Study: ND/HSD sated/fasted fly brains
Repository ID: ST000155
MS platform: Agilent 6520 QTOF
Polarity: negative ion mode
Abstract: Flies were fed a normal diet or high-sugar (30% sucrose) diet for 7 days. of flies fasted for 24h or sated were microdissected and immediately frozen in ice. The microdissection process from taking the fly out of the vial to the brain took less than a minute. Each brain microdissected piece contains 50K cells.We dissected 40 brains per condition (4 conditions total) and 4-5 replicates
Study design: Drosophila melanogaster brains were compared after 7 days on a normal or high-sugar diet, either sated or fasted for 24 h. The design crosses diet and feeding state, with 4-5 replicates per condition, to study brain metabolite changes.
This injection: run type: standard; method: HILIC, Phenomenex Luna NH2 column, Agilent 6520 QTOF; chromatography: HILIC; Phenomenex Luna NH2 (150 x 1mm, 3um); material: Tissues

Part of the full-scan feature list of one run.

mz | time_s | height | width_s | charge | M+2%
552.817 | 1374 | 1.0e3 | 36 | - | -
551.769 | 1375 | 5.7e2 | 10 | - | -
1034.989 | 1376 | 9.9e2 | 62 | - | -
143.108 | 1377 | 5.7e2 | 16 | - | -
285.098 | 1380 | 5.3e2 | 12 | - | -
212.914 | 1382 | 1.0e3 | 53 | - | -
366.888 | 1383 | 1.1e3 | 43 | - | -
252.923 | 1383 | 7.5e2 | 22 | - | -
656.791 | 1383 | 6.1e2 | 21 | 1 | -
494.934 | 1383 | 5.6e2 | 34 | - | -
432.831 | 1384 | 8.4e2 | 45 | - | -
285.049 | 1384 | 8.2e2 | 16 | - | -
165.135 | 1384 | 7.2e2 | 20 | - | -
157.125 | 1385 | 1.0e3 | 50 | - | -
578.816 | 1385 | 9.8e2 | 90 | 1 | -
270.931 | 1385 | 9.8e2 | 5 | - | -
413.826 | 1385 | 9.1e2 | 32 | - | -
416.869 | 1385 | 7.5e2 | 17 | - | -
330.846 | 1385 | 6.7e2 | 16 | - | -
477.840 | 1385 | 6.5e2 | 54 | - | -
306.077 | 1385 | 5.5e2 | 13 | - | -
289.908 | 1385 | 5.3e2 | 7 | - | -
638.782 | 1385 | 5.3e2 | 29 | - | -
314.897 | 1385 | 5.1e2 | 10 | - | -
272.882 | 1386 | 1.1e3 | 31 | - | -
116.964 | 1386 | 1.0e3 | 8 | - | -
440.873 | 1386 | 7.5e2 | 24 | - | -
492.795 | 1386 | 7.5e2 | 12 | - | -
968.002 | 1386 | 6.9e2 | 18 | - | -
628.747 | 1386 | 6.7e2 | 32 | - | -
235.918 | 1386 | 5.7e2 | 7 | - | -
150.940 | 1386 | 5.1e2 | 7 | - | -
209.935 | 1386 | 5.1e2 | 40 | - | -
343.997 | 1387 | 1.0e3 | 43 | - | -
312.985 | 1387 | 1.0e3 | 7 | - | -
431.834 | 1387 | 9.1e2 | 43 | - | -
330.995 | 1387 | 5.0e2 | 7 | - | -
794.003 | 1387 | 4.6e2 | 9 | - | -
208.068 | 1388 | 6.3e2 | 8 | - | -
348.860 | 1388 | 4.7e2 | 10 | - | -
171.140 | 1388 | 4.7e2 | 22 | - | -
253.020 | 1389 | 9.0e2 | 15 | - | -
318.887 | 1389 | 6.8e2 | 16 | - | -
553.818 | 1389 | 6.3e2 | 59 | - | -
672.753 | 1389 | 5.6e2 | 39 | - | -
415.872 | 1390 | 6.1e2 | 22 | - | -
247.043 | 1390 | 5.1e2 | 6 | - | -
372.967 | 1391 | 4.7e2 | 14 | - | -
997.016 | 1391 | 4.6e2 | 16 | - | -
413.875 | 1392 | 6.8e2 | 19 | - | -
416.868 | 1394 | 7.1e2 | 9 | - | -
404.979 | 1394 | 5.9e2 | 12 | - | -
614.784 | 1394 | 4.7e2 | 7 | - | -
554.812 | 1395 | 5.5e2 | 59 | - | -
458.832 | 1396 | 6.6e2 | 27 | - | -
468.847 | 1396 | 4.9e2 | 17 | - | -
983.991 | 1397 | 6.6e2 | 8 | - | -
314.899 | 1397 | 4.9e2 | 7 | - | -
1062.020 | 1397 | 4.8e2 | 51 | - | -
577.819 | 1398 | 5.1e2 | 33 | - | -
302.052 | 1400 | 6.6e2 | 13 | - | -
312.981 | 1401 | 6.5e2 | 7 | - | -
595.777 | 1401 | 5.9e2 | 69 | - | -
283.263 | 1401 | 5.2e2 | 9 | - | -
209.070 | 1401 | 4.9e2 | 6 | - | -
270.930 | 1402 | 1.0e3 | 7 | - | -
208.071 | 1402 | 1.0e3 | 6 | - | -
255.235 | 1402 | 9.6e2 | 9 | - | -
259.921 | 1402 | 8.0e2 | 59 | - | -
155.061 | 1402 | 7.9e2 | 13 | - | -
968.009 | 1402 | 6.3e2 | 17 | - | -
374.864 | 1402 | 5.2e2 | 7 | - | -
691.975 | 1403 | 1.1e3 | 33 | - | -
431.840 | 1403 | 9.1e2 | 14 | - | -
492.795 | 1403 | 5.6e2 | 11 | - | -
1015.982 | 1403 | 5.4e2 | 56 | - | -
272.885 | 1404 | 9.1e2 | 12 | - | -
116.965 | 1404 | 9.0e2 | 8 | - | -
257.927 | 1404 | 8.2e2 | 10 | - | -
255.232 | 1404 | 7.1e2 | 13 | - | -
516.802 | 1404 | 5.2e2 | 15 | - | -
306.078 | 1404 | 4.6e2 | 21 | - | -
275.020 | 1405 | 1.1e3 | 21 | - | -
287.912 | 1405 | 9.0e2 | 12 | - | -
533.812 | 1405 | 9.0e2 | 72 | - | -
390.865 | 1405 | 7.8e2 | 12 | - | -
143.109 | 1405 | 5.7e2 | 6 | - | -
494.941 | 1405 | 5.2e2 | 40 | - | -
356.993 | 1405 | 4.8e2 | 8 | - | -
168.965 | 1405 | 4.7e2 | 7 | - | -
173.077 | 1406 | 9.5e2 | 23 | - | -
283.267 | 1406 | 6.6e2 | 37 | - | -
252.925 | 1406 | 6.3e2 | 15 | - | -
318.889 | 1406 | 6.0e2 | 39 | - | -
630.785 | 1406 | 5.5e2 | 29 | - | -
174.060 | 1406 | 5.4e2 | 5 | - | -
338.986 | 1407 | 8.9e2 | 5 | - | -
365.888 | 1407 | 6.0e2 | 26 | - | -
167.026 | 1407 | 6.0e2 | 12 | - | -
440.872 | 1408 | 5.6e2 | 15 | - | -
413.826 | 1409 | 8.1e2 | 22 | - | -
984.000 | 1410 | 5.9e2 | 45 | - | -
426.022 | 1410 | 5.7e2 | 21 | - | -
431.834 | 1413 | 7.9e2 | 12 | - | -
193.054 | 1414 | 6.7e2 | 15 | - | -
137.939 | 1414 | 5.9e2 | 6 | - | -
197.037 | 1416 | 9.2e2 | 20 | - | -
312.985 | 1416 | 5.9e2 | 7 | - | -
173.080 | 1417 | 7.2e2 | 7 | - | -
276.881 | 1417 | 5.2e2 | 10 | - | -
252.929 | 1418 | 4.6e2 | 7 | - | -
287.915 | 1419 | 6.2e2 | 9 | - | -
345.009 | 1420 | 6.4e2 | 17 | - | -
440.876 | 1421 | 5.6e2 | 13 | - | -
373.862 | 1421 | 5.1e2 | 15 | - | -
259.924 | 1421 | 4.9e2 | 14 | - | -
214.918 | 1422 | 1.1e3 | 16 | - | -
314.898 | 1423 | 5.0e2 | 9 | - | -
194.907 | 1424 | 1.1e3 | 15 | - | -
194.936 | 1424 | 9.2e2 | 13 | - | -
343.997 | 1424 | 7.3e2 | 30 | - | -
638.784 | 1424 | 5.0e2 | 19 | - | -
208.073 | 1425 | 7.6e2 | 17 | - | -
656.795 | 1425 | 5.9e2 | 14 | - | -
295.890 | 1425 | 4.9e2 | 15 | - | -
330.900 | 1426 | 8.6e2 | 13 | - | -
734.766 | 1426 | 5.1e2 | 5 | - | -
537.804 | 1426 | 4.8e2 | 12 | - | -
440.870 | 1427 | 6.9e2 | 6 | - | -
255.233 | 1430 | 6.5e2 | 14 | - | -
708.771 | 1430 | 4.7e2 | 11 | - | -
997.017 | 1430 | 4.5e2 | 7 | - | -
212.917 | 1434 | 8.3e2 | 10 | - | -
318.893 | 1435 | 6.0e2 | 9 | - | -
283.264 | 1435 | 5.0e2 | 15 | - | -
173.077 | 1436 | 8.7e2 | 18 | - | -
416.870 | 1436 | 6.3e2 | 26 | - | -
312.985 | 1437 | 7.1e2 | 27 | - | -
494.939 | 1437 | 5.2e2 | 24 | - | -
285.101 | 1437 | 5.1e2 | 12 | - | -
408.885 | 1438 | 4.8e2 | 10 | - | -
413.824 | 1440 | 1.2e3 | 17 | - | -
366.888 | 1440 | 1.1e3 | 21 | - | -
196.904 | 1440 | 1.1e3 | 21 | - | -
114.927 | 1440 | 1.0e3 | 18 | - | -
208.071 | 1440 | 9.0e2 | 17 | - | -
968.005 | 1440 | 8.9e2 | 17 | - | -
415.868 | 1440 | 6.6e2 | 38 | - | -
275.880 | 1440 | 6.5e2 | 15 | - | -
260.919 | 1440 | 4.9e2 | 17 | - | -
157.125 | 1441 | 1.1e3 | 16 | - | -
275.020 | 1441 | 1.0e3 | 24 | - | -
212.912 | 1441 | 7.9e2 | 17 | - | -
638.784 | 1441 | 6.0e2 | 24 | - | -
373.864 | 1441 | 5.9e2 | 12 | - | -
174.057 | 1441 | 5.0e2 | 12 | - | -
272.881 | 1442 | 1.1e3 | 7 | - | -
255.234 | 1442 | 6.8e2 | 15 | - | -
491.805 | 1442 | 6.6e2 | 14 | - | -
121.131 | 1442 | 6.6e2 | 6 | - | -
656.788 | 1442 | 6.5e2 | 95 | 1 | -
165.136 | 1442 | 6.1e2 | 29 | - | -
455.833 | 1442 | 5.9e2 | 55 | - | -
330.903 | 1443 | 1.1e3 | 6 | - | -
194.936 | 1443 | 1.0e3 | 22 | - | -
176.047 | 1443 | 9.5e2 | 16 | - | -
492.800 | 1443 | 8.9e2 | 46 | - | -
138.935 | 1443 | 8.1e2 | 24 | - | -
521.982 | 1443 | 7.4e2 | 52 | - | -
155.061 | 1443 | 7.2e2 | 16 | - | -
94.982 | 1443 | 6.9e2 | 14 | - | -
318.887 | 1443 | 6.4e2 | 12 | - | -
212.915 | 1444 | 1.1e3 | 12 | - | -
137.937 | 1444 | 1.1e3 | 14 | - | -
257.923 | 1444 | 9.9e2 | 7 | - | -
415.876 | 1444 | 7.3e2 | 28 | - | -
59.015 | 1444 | 6.6e2 | 57 | - | -
416.876 | 1444 | 6.1e2 | 8 | - | -
168.963 | 1444 | 6.0e2 | 30 | - | -
613.783 | 1444 | 5.3e2 | 33 | - | -
175.958 | 1444 | 5.1e2 | 9 | - | -
554.812 | 1445 | 5.3e2 | 30 | - | -
306.076 | 1445 | 5.3e2 | 10 | - | -
807.988 | 1445 | 5.0e2 | 13 | - | -
271.878 | 1445 | 4.7e2 | 12 | - | -
314.893 | 1445 | 4.5e2 | 8 | - | -
285.047 | 1446 | 7.8e2 | 7 | - | -
252.923 | 1446 | 7.4e2 | 16 | - | -
313.899 | 1446 | 5.8e2 | 6 | - | -
579.817 | 1447 | 5.8e2 | 61 | - | -
196.991 | 1447 | 5.1e2 | 10 | - | -
477.839 | 1448 | 5.8e2 | 18 | - | -
345.011 | 1448 | 5.2e2 | 17 | - | -
554.818 | 1448 | 4.8e2 | 31 | - | -
500.837 | 1448 | 4.8e2 | 9 | - | -
372.963 | 1448 | 4.7e2 | 7 | - | -
628.744 | 1449 | 7.9e2 | 76 | - | -
350.855 | 1449 | 7.1e2 | 20 | - | -
518.848 | 1450 | 8.6e2 | 43 | - | -
457.836 | 1451 | 7.7e2 | 5 | - | -
